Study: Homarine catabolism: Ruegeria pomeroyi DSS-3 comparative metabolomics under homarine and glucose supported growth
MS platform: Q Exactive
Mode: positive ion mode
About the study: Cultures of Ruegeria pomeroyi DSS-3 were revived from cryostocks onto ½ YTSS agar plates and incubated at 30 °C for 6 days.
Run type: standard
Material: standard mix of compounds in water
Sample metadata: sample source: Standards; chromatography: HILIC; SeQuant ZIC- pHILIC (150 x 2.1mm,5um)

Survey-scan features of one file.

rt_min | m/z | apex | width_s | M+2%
20.49 | 118.0654 | 4.7e5 | 5 | -
20.72 | 60.0582 | 2.6e5 | 8 | -
20.80 | 118.0654 | 4.5e5 | 11 | -
20.92 | 60.0582 | 2.9e5 | 11 | -
20.94 | 118.0654 | 4.4e5 | 16 | -
21.03 | 122.0065 | 2.3e5 | 13 | -
21.06 | 60.0582 | 3.0e5 | 7 | -
21.16 | 60.0582 | 2.7e5 | 8 | -
21.24 | 122.0065 | 2.3e5 | 44 | -
21.25 | 60.0582 | 2.7e5 | 13 | -
21.28 | 61.0485 | 1.7e5 | 80 | -
21.45 | 60.0582 | 2.9e5 | 8 | -
21.53 | 118.0654 | 4.4e5 | 26 | -
21.66 | 101.0714 | 2.0e5 | 161 | -
21.73 | 60.0582 | 2.9e5 | 9 | -
21.90 | 118.0654 | 4.8e5 | 31 | -
22.15 | 61.0485 | 1.8e5 | 51 | -
22.18 | 118.0654 | 4.8e5 | 12 | -
22.29 | 122.0065 | 2.5e5 | 70 | -
22.39 | 60.0582 | 2.6e5 | 7 | -
22.51 | 60.0582 | 2.7e5 | 10 | -
22.57 | 75.0560 | 1.7e5 | 127 | -
22.63 | 118.0654 | 5.2e5 | 22 | -
22.67 | 60.0582 | 2.8e5 | 8 | -
22.68 | 118.0654 | 4.8e5 | 5 | -
22.91 | 118.0654 | 5.3e5 | 15 | -
23.10 | 88.0763 | 1.7e5 | 305 | -
23.15 | 95.0496 | 1.6e5 | 6 | -
23.19 | 122.0065 | 2.5e5 | 15 | -
23.19 | 313.0003 | 1.8e5 | 155 | -
23.21 | 123.0405 | 7.3e6 | 613 | 15
23.22 | 183.0285 | 1.7e5 | 524 | -
23.24 | 225.0207 | 1.7e5 | 174 | -
23.25 | 164.0669 | 8.3e6 | 768 | -
23.25 | 181.0308 | 5.7e5 | 609 | -
23.25 | 197.0085 | 4.6e5 | 521 | -
23.25 | 199.0415 | 2.9e5 | 141 | 37
23.29 | 166.0462 | 4.8e5 | 147 | -
23.29 | 124.0439 | 3.2e5 | 504 | -
23.44 | 184.0568 | 1.6e5 | 126 | -
23.46 | 88.0763 | 1.9e5 | 9 | -
23.47 | 118.0654 | 6.8e5 | 30 | -
23.50 | 139.0179 | 2.1e6 | 632 | -
23.50 | 180.0444 | 9.8e5 | 391 | -
23.58 | 87.0559 | 1.7e5 | 29 | -
23.63 | 85.0766 | 5.3e5 | 7 | -
23.69 | 95.0497 | 3.1e5 | 23 | -
23.69 | 143.0397 | 2.0e5 | 141 | -
23.71 | 122.0065 | 2.5e5 | 96 | -
23.72 | 118.0352 | 2.8e5 | 37 | -
23.86 | 95.0497 | 3.5e5 | 9 | -
23.88 | 126.1027 | 2.1e5 | 19 | -
23.89 | 124.0871 | 1.6e5 | 23 | -
23.91 | 116.0022 | 3.0e5 | 41 | -
23.94 | 94.0456 | 6.4e5 | 791 | -
23.97 | 118.0654 | 7.5e5 | 31 | -
23.97 | 88.0763 | 2.5e5 | 28 | -
24.00 | 95.0497 | 4.2e5 | 8 | -
24.03 | 97.0765 | 1.9e5 | 29 | -
24.08 | 74.0973 | 7.9e5 | 7 | -
24.08 | 87.0559 | 5.0e5 | 27 | -
24.09 | 118.0654 | 8.6e5 | 12 | -
24.09 | 95.0497 | 5.3e5 | 12 | -
24.09 | 158.0150 | 1.8e5 | 92 | -
24.14 | 200.0881 | 2.0e5 | 70 | -
24.15 | 184.0751 | 2.2e5 | 123 | -
24.17 | 182.0775 | 1.5e6 | 131 | -
24.17 | 151.0353 | 4.6e5 | 133 | -
24.18 | 141.0509 | 3.2e6 | 129 | -
24.18 | 97.9918 | 1.3e6 | 145 | -
24.20 | 122.0715 | 2.7e5 | 41 | -
24.22 | 155.9819 | 2.5e5 | 127 | -
24.25 | 142.0518 | 4.1e5 | 126 | -
24.28 | 82.0144 | 5.0e5 | 121 | -
24.28 | 87.0923 | 4.9e5 | 14 | -
24.28 | 76.0400 | 4.2e5 | 20 | -
24.31 | 130.0976 | 1.7e5 | 18 | -
24.40 | 116.0022 | 3.8e5 | 32 | -
24.45 | 113.0713 | 3.6e5 | 47 | -
24.46 | 76.0400 | 5.2e5 | 17 | -
24.48 | 87.0923 | 6.4e5 | 13 | -
24.55 | 157.0285 | 4.6e5 | 100 | -
24.57 | 95.0497 | 6.0e5 | 26 | -
24.63 | 74.0973 | 6.5e5 | 7 | -
24.70 | 159.0615 | 5.6e5 | 76 | -
24.72 | 87.0559 | 7.4e5 | 32 | -
24.72 | 97.0765 | 4.1e5 | 40 | -
24.73 | 130.0976 | 2.4e5 | 12 | -
24.75 | 91.0508 | 2.5e5 | 62 | -
24.75 | 137.0822 | 2.0e5 | 48 | -
24.80 | 118.0654 | 9.2e5 | 40 | -
24.80 | 95.0496 | 6.3e5 | 9 | -
24.81 | 100.0248 | 1.4e6 | 88 | -
24.81 | 143.0485 | 5.0e5 | 126 | -
24.92 | 116.0022 | 4.0e5 | 30 | -
24.98 | 85.0766 | 6.4e6 | 7 | -
24.98 | 119.0818 | 3.9e6 | 21 | -
24.98 | 128.1184 | 2.7e6 | 4 | -
24.98 | 117.1025 | 2.7e6 | 4 | -
24.98 | 109.0764 | 1.2e6 | 4 | -
24.98 | 71.0611 | 7.0e5 | 3 | -
24.98 | 139.0979 | 5.6e5 | 4 | -
24.98 | 167.1292 | 5.4e5 | 4 | -
24.98 | 165.1135 | 4.4e5 | 4 | -
24.98 | 150.1027 | 3.7e5 | 4 | -
24.98 | 169.1448 | 3.6e5 | 5 | -
24.98 | 152.1182 | 3.5e5 | 5 | -
24.98 | 153.1135 | 3.1e5 | 4 | -
24.98 | 112.0953 | 2.9e5 | 4 | -
24.98 | 138.1026 | 2.8e5 | 4 | -
24.98 | 183.1241 | 2.8e5 | 4 | -
24.98 | 181.1083 | 2.5e5 | 4 | -
24.98 | 151.0980 | 2.2e5 | 4 | -
